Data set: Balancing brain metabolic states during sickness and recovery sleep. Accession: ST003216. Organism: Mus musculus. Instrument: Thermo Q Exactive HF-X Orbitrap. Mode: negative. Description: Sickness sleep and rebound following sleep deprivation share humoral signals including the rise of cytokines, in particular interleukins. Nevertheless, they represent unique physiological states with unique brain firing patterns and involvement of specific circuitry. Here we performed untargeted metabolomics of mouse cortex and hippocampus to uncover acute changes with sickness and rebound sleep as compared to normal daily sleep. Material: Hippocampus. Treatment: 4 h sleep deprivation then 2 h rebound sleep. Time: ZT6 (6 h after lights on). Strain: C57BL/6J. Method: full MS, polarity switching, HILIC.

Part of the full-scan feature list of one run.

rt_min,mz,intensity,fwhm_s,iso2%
5.52,91.030,9.3e5,5,-
5.52,136.051,8.5e5,6,-
5.52,120.057,7.5e5,5,-
5.52,124.051,6.6e5,6,-
5.52,110.036,3.9e5,6,-
5.52,243.062,3.9e5,7,-
5.52,138.067,3.3e5,6,-
5.52,137.036,2.9e5,15,-
5.54,135.066,4.1e6,6,-
5.56,166.994,1.4e6,87,-
5.58,163.063,5.5e5,3,-
5.60,73.029,2.0e6,7,-
5.62,187.072,2.9e6,32,-
5.64,94.990,2.9e5,6,-
5.69,101.061,4.4e6,7,-
5.69,78.919,1.1e6,7,-
5.69,130.087,8.9e5,8,-
5.71,138.020,3.6e6,17,-
5.71,151.040,6.6e5,19,-
5.75,107.036,7.1e5,6,-
5.75,132.057,6.2e5,6,-
5.75,76.970,6.0e5,63,-
5.75,121.052,5.0e5,6,-
5.77,137.104,8.6e5,9,-
5.81,199.038,7.2e5,9,-
5.83,130.087,3.8e6,6,-
5.83,73.029,2.2e6,19,-
5.83,140.919,5.1e5,20,-
5.83,252.935,4.2e5,20,-
5.83,254.933,4.0e5,22,-
5.84,121.029,4.2e6,15,-
5.84,143.108,3.2e6,15,-
5.84,89.024,2.4e6,162,-
5.84,80.917,1.9e6,23,-
5.84,78.919,1.5e6,9,-
5.84,142.917,5.2e5,22,-
5.84,254.698,4.3e5,24,-
5.84,174.957,4.1e5,29,-
5.84,123.022,3.9e5,28,-
5.86,235.170,4.4e5,333,-
5.88,76.970,6.8e5,7,-
5.90,78.919,1.4e6,6,-
5.90,95.980,8.1e5,142,-
5.90,220.147,5.2e5,199,-
5.92,270.946,1.2e6,19,103
5.92,115.040,9.7e5,35,-
5.92,172.958,4.8e5,68,-
5.92,123.022,4.5e5,6,-
5.94,173.009,6.3e5,19,-
5.98,151.040,7.1e5,26,-
5.98,132.030,6.4e5,23,-
6.01,96.970,1.6e6,59,-
6.01,173.009,9.3e5,8,-
6.01,115.040,9.1e5,7,-
6.01,76.970,7.7e5,11,-
6.01,178.072,6.2e5,16,-
6.01,116.072,5.0e5,18,-
6.01,136.101,4.3e5,15,-
6.01,202.108,4.1e5,16,-
6.03,101.061,4.5e6,27,-
6.03,143.108,3.3e6,11,-
6.03,169.098,1.0e6,93,-
6.03,155.046,7.3e5,20,-
6.03,174.957,6.6e5,9,-
6.03,264.109,4.4e5,18,-
6.03,160.061,4.2e5,14,-
6.05,121.029,4.0e6,8,-
6.05,106.041,2.1e6,5,-
6.05,85.029,1.2e6,11,-
6.13,87.045,3.3e6,8,-
6.13,129.092,2.4e6,10,-
6.13,255.233,2.2e6,110,-
6.13,267.073,1.8e6,3,-
6.15,73.029,2.1e6,7,-
6.15,173.009,9.8e5,5,-
6.15,123.022,6.0e5,16,-
6.15,317.100,3.6e5,25,-
6.15,121.051,3.4e5,14,-
6.16,147.030,1.1e6,23,-
6.16,76.970,8.0e5,9,-
6.16,94.990,3.7e5,12,-
6.18,101.061,4.3e6,9,-
6.18,128.035,3.6e6,41,-
6.18,138.020,3.5e6,16,-
6.18,85.029,1.1e6,3,-
6.18,95.980,9.0e5,18,-
6.22,85.029,1.2e6,10,-
6.22,708.349,5.1e5,10,-
6.24,96.977,6.2e5,90,-
6.24,105.019,6.1e5,17,-
6.26,138.020,3.7e6,5,-
6.26,143.108,3.4e6,16,-
6.26,84.009,1.2e6,11,-
6.26,111.009,1.2e6,85,-
6.26,102.056,7.5e5,20,-
6.26,87.009,7.1e5,11,-
6.26,169.087,3.5e5,332,-
6.28,135.031,2.7e6,7,-
6.28,93.001,8.4e5,92,-
6.30,449.024,4.1e5,14,-
6.32,87.045,3.5e6,113,-
6.32,174.957,8.7e5,19,-
6.32,478.161,8.2e5,14,-
6.32,123.022,6.4e5,9,-
6.32,268.071,4.6e5,12,-
6.32,535.154,4.2e5,10,-
6.32,66.769,3.3e5,12,-
6.33,111.009,1.2e6,5,-
6.33,95.980,9.5e5,14,-
6.33,87.009,8.2e5,7,-
6.33,391.065,7.5e5,23,-
6.33,170.997,6.3e5,108,-
6.33,254.015,4.5e5,37,-
6.33,350.109,3.8e5,23,-
6.35,147.030,1.4e6,11,-
6.35,76.970,8.5e5,10,-
6.37,78.959,4.4e5,10,-
6.39,111.009,1.3e6,8,-
6.39,115.040,9.4e5,98,-
6.41,101.061,4.4e6,15,-
6.41,84.009,1.4e6,10,-
6.41,163.061,1.2e6,5,-
6.41,383.047,3.4e5,43,-
6.41,389.049,3.2e5,21,-
6.43,129.092,2.5e6,26,-
6.43,96.970,1.7e6,21,-
6.47,111.009,1.3e6,6,-
6.47,174.957,9.5e5,7,-
6.47,390.134,7.9e5,8,-
6.48,147.030,1.6e6,8,-
6.48,152.996,1.2e6,27,-
6.48,85.029,1.1e6,17,-
6.48,106.041,1.1e6,10,-
6.48,102.056,7.4e5,36,-
6.48,151.040,6.7e5,52,-
6.48,78.959,4.8e5,25,-
6.50,121.029,4.0e6,6,-
6.50,148.044,3.5e6,8,5
6.50,163.061,2.1e6,10,-
6.50,123.902,3.8e5,24,-
6.50,136.040,3.1e5,12,-
6.52,96.970,3.6e6,6,-
6.52,143.108,3.0e6,6,-
6.52,111.009,1.1e6,6,-
6.52,94.990,3.4e5,8,-
6.54,208.986,1.3e6,6,-
6.54,174.956,9.3e5,5,-
6.54,107.036,5.3e5,5,-
6.54,132.057,4.1e5,9,-
6.54,121.052,3.1e5,5,-
6.56,95.980,9.3e5,6,-
6.56,226.012,3.6e5,7,-
6.58,173.057,4.7e5,16,-
6.58,94.990,3.8e5,17,-
6.60,196.065,1.0e6,6,-
6.60,371.974,3.0e5,55,-
6.62,101.061,4.2e6,9,-
6.62,98.967,3.4e6,6,-
6.62,372.971,1.1e6,64,7
6.62,142.998,6.3e5,30,-
6.63,115.076,4.6e6,7,-
6.63,135.030,4.6e6,9,-
6.63,121.029,4.1e6,7,-
6.63,96.977,6.4e5,12,-
6.63,222.098,5.2e5,12,-
6.65,258.075,4.0e5,14,-
6.67,143.108,3.1e6,7,-
6.67,76.970,8.6e5,28,-
6.71,121.029,4.2e6,21,-
6.71,196.065,1.5e6,7,-
6.71,174.956,1.3e6,14,-
6.73,84.009,1.2e6,11,-
6.73,489.239,5.1e5,10,-
6.75,138.020,3.5e6,10,-
6.75,96.977,4.2e5,5,-
6.79,85.029,1.1e6,16,-
6.79,142.998,8.8e5,6,-
6.80,203.083,3.4e6,6,3
6.80,196.065,2.1e6,6,-
6.80,165.019,8.7e5,67,-
6.80,187.097,5.9e5,12,-
6.82,92.928,7.2e5,10,-
6.82,123.021,5.0e5,11,-
6.82,316.981,4.9e5,12,-
6.84,87.009,1.3e6,28,-
6.84,136.033,9.8e5,9,-
6.84,239.004,7.0e5,10,-
6.84,71.014,4.3e5,32,-
6.84,327.057,3.1e5,8,-
6.84,334.991,2.9e5,10,-
6.86,178.054,4.7e5,25,-
6.86,94.990,3.2e5,9,-
6.88,196.065,2.7e6,7,-
6.88,242.078,1.6e6,9,-
6.88,278.055,1.0e6,10,-
6.88,134.865,3.4e5,25,-
6.88,280.052,3.3e5,10,-
6.90,161.009,2.9e5,25,-
6.92,85.029,1.0e6,5,-
6.92,92.928,9.0e5,6,-
6.92,99.009,8.2e5,86,-
6.92,189.040,6.6e5,8,-
6.92,212.023,3.2e5,7,-
6.92,293.997,3.1e5,25,-
6.94,243.062,2.3e6,9,3
6.94,181.029,2.2e6,10,4
6.94,256.059,1.7e6,12,30
6.94,111.009,1.3e6,11,-
6.94,294.993,1.2e6,29,-
6.94,209.030,8.7e5,33,-
6.94,330.919,8.0e5,17,47
6.94,112.985,7.5e5,145,-
6.94,286.912,4.2e5,21,-
6.94,232.924,4.0e5,20,-
6.94,198.954,3.9e5,72,-
6.94,153.030,2.9e5,9,-
6.95,208.935,2.9e6,19,-
6.95,210.931,1.2e6,19,-
6.95,312.908,7.3e5,21,43
6.95,258.921,6.4e5,21,-
6.95,72.943,3.9e5,9,-
6.95,209.934,2.9e5,18,-
6.97,226.012,1.1e6,23,36
6.97,215.033,7.5e5,19,32
6.97,130.957,5.4e5,12,-
6.97,70.946,5.3e5,11,-
6.97,132.868,5.0e5,28,-
6.99,143.108,2.7e6,5,-
6.99,147.030,2.7e6,30,-
6.99,210.983,2.1e6,7,-
6.99,142.998,1.4e6,15,-
6.99,189.004,7.9e5,25,-
6.99,134.895,6.4e5,25,-
6.99,94.990,3.4e5,5,-
6.99,211.039,3.0e5,9,-
7.01,85.029,1.1e6,7,-
7.01,145.014,1.0e6,49,-
7.03,317.099,1.4e6,15,-
7.03,122.085,1.2e6,3,-
7.03,84.009,1.1e6,12,-
7.05,121.029,4.3e6,6,-
7.05,101.061,4.0e6,10,-
7.05,138.020,3.6e6,19,-
7.05,76.970,9.4e5,17,-
7.07,252.066,8.9e5,14,-
7.09,122.085,4.5e6,5,-
7.09,143.108,3.1e6,6,-
7.09,174.957,1.7e6,23,-
7.11,73.029,2.0e6,26,-
7.11,85.029,1.1e6,18,-
7.12,95.980,1.1e6,5,-
7.12,165.040,8.5e5,61,-
7.12,102.056,6.7e5,7,-
7.12,96.977,6.5e5,18,-
7.12,156.946,4.8e5,40,-
7.12,123.902,4.7e5,10,-
7.12,242.080,4.5e5,9,-
7.12,123.021,3.7e5,9,-
7.14,219.175,2.8e6,40,-
7.14,111.009,1.6e6,18,-
7.14,336.898,3.7e5,61,-
7.16,101.061,4.2e6,7,-
7.16,84.009,1.2e6,8,-
7.16,377.142,3.0e5,32,-
7.18,151.040,6.4e5,20,-
7.20,121.029,4.2e6,8,-
7.20,147.030,3.3e6,18,-
7.20,143.108,3.1e6,12,-
7.20,129.092,2.4e6,47,-
7.20,151.061,1.4e6,12,-
7.20,172.958,1.0e6,9,-
7.20,333.095,8.6e5,10,-
7.22,76.970,8.4e5,35,-
7.24,95.980,1.0e6,10,-
7.24,152.996,7.7e5,9,-
7.26,287.052,1.5e6,10,-
7.26,166.994,1.1e6,10,-
7.26,111.020,1.0e6,9,-
7.26,78.959,4.7e5,15,-
7.28,96.977,6.3e5,8,-
7.28,156.946,5.2e5,10,-
7.29,121.029,4.1e6,5,-
7.29,87.009,2.1e6,27,-
7.29,139.984,1.8e6,5,-
7.29,123.022,3.6e5,38,-
7.31,120.070,2.6e6,5,-
7.31,84.009,1.2e6,7,-
7.31,106.041,8.5e5,5,-
7.31,93.001,7.9e5,49,-
7.33,327.057,3.1e5,11,-
7.35,139.984,2.0e6,7,9
7.37,120.070,3.5e6,6,-
7.41,101.061,4.3e6,21,-
7.41,165.040,2.4e6,23,-
7.41,84.009,1.1e6,6,-
7.41,156.946,5.7e5,11,-
7.43,211.001,3.2e6,9,1
7.43,95.980,1.0e6,24,-
7.44,94.990,8.2e5,14,-
7.46,111.009,1.7e6,15,-
7.46,96.977,6.7e5,80,-
7.48,84.009,1.3e6,5,-
7.48,190.051,3.2e5,11,-
7.50,121.029,4.1e6,25,-
7.50,138.020,3.7e6,17,-
7.50,143.108,3.1e6,20,-
7.56,197.022,1.5e6,9,-
7.56,359.048,3.4e5,9,-
7.58,167.021,3.8e6,9,-
7.58,185.012,1.0e6,10,-
7.60,174.957,2.3e6,33,-
7.60,111.009,2.0e6,9,-
7.60,361.007,5.6e5,15,-
7.60,283.030,4.1e5,12,-
7.61,282.084,2.8e6,10,-
7.61,179.056,6.3e5,15,-
7.61,78.959,5.1e5,10,-
7.63,96.970,2.2e6,21,-
7.63,226.996,2.1e6,5,-
7.63,101.024,1.6e6,23,-
7.63,85.029,1.3e6,25,-
7.63,145.014,9.0e5,16,-
7.63,71.014,7.9e5,35,-
7.63,107.036,6.7e5,5,-
7.63,228.993,5.9e5,5,-
7.63,215.033,5.2e5,6,-
7.63,379.069,4.8e5,12,-
7.63,208.986,4.1e5,5,-
7.63,232.925,3.2e5,5,-
7.65,367.105,7.1e5,9,-
7.65,113.024,5.3e5,15,-
7.67,174.957,2.4e6,5,-
7.67,151.040,6.6e5,26,-
7.69,138.020,3.6e6,9,-
7.69,160.098,5.0e5,10,-
7.71,93.034,3.9e6,42,-
7.71,222.098,3.5e6,11,-
7.71,73.029,2.0e6,36,-
7.73,101.061,4.3e6,20,-
7.73,128.035,3.6e6,43,-
7.73,219.175,2.9e6,44,-
7.73,173.009,1.5e6,19,-
7.73,142.998,1.3e6,16,-
7.73,99.009,9.3e5,9,-
7.73,341.172,8.8e5,8,-
7.73,351.199,8.8e5,7,-
7.73,93.001,7.6e5,155,-
7.73,343.178,5.2e5,8,-
7.73,437.070,4.9e5,9,-
7.73,83.014,4.6e5,56,-
7.75,129.092,2.4e6,4,-
7.75,159.077,1.3e6,9,-
7.75,391.154,6.7e5,11,26
7.75,189.090,6.3e5,7,-
7.75,254.015,5.3e5,28,-
7.75,393.161,4.3e5,10,-
7.76,143.108,3.1e6,9,-
7.76,401.181,6.9e5,10,14
7.78,174.957,2.6e6,8,-
7.78,76.970,7.7e5,20,-
7.80,226.996,1.2e6,5,-
7.80,145.014,1.1e6,14,-
7.80,228.993,3.6e5,5,-
7.82,111.009,2.2e6,12,-
7.82,85.029,1.4e6,11,-
7.82,99.009,8.5e5,6,-
7.82,102.056,6.6e5,10,-
7.84,138.020,3.7e6,17,-
7.84,156.946,8.3e5,7,-
7.86,96.970,1.8e6,30,-
7.86,157.037,7.1e5,5,-
7.90,195.051,2.4e6,11,-
7.90,130.022,7.2e5,76,-
7.91,85.029,1.2e6,5,-
7.93,94.990,5.0e5,16,-
7.95,94.990,5.2e5,25,-
7.97,381.084,3.2e5,10,-
7.99,209.030,2.5e6,37,-
7.99,99.009,9.4e5,10,-
7.99,116.928,6.0e5,20,-
7.99,194.906,3.5e5,5,-
8.01,174.957,2.9e6,12,-
8.01,111.009,2.6e6,11,-
8.01,175.025,1.8e6,9,-
8.01,85.029,1.2e6,6,-
8.01,173.093,1.2e6,7,-
8.01,102.056,8.4e5,10,-
8.03,156.946,1.0e6,10,-
8.03,71.014,5.6e5,10,-
8.05,383.047,1.4e6,47,-
8.07,129.092,2.4e6,12,-
8.07,89.024,1.4e6,23,-
8.07,348.087,4.0e5,11,-
8.07,519.186,3.9e5,10,-
8.08,500.126,1.1e6,10,5
8.08,145.014,9.1e5,10,-
8.08,617.205,6.8e5,8,-
8.08,518.136,4.4e5,10,-
8.08,170.046,4.1e5,10,-
8.10,174.017,1.9e6,9,-
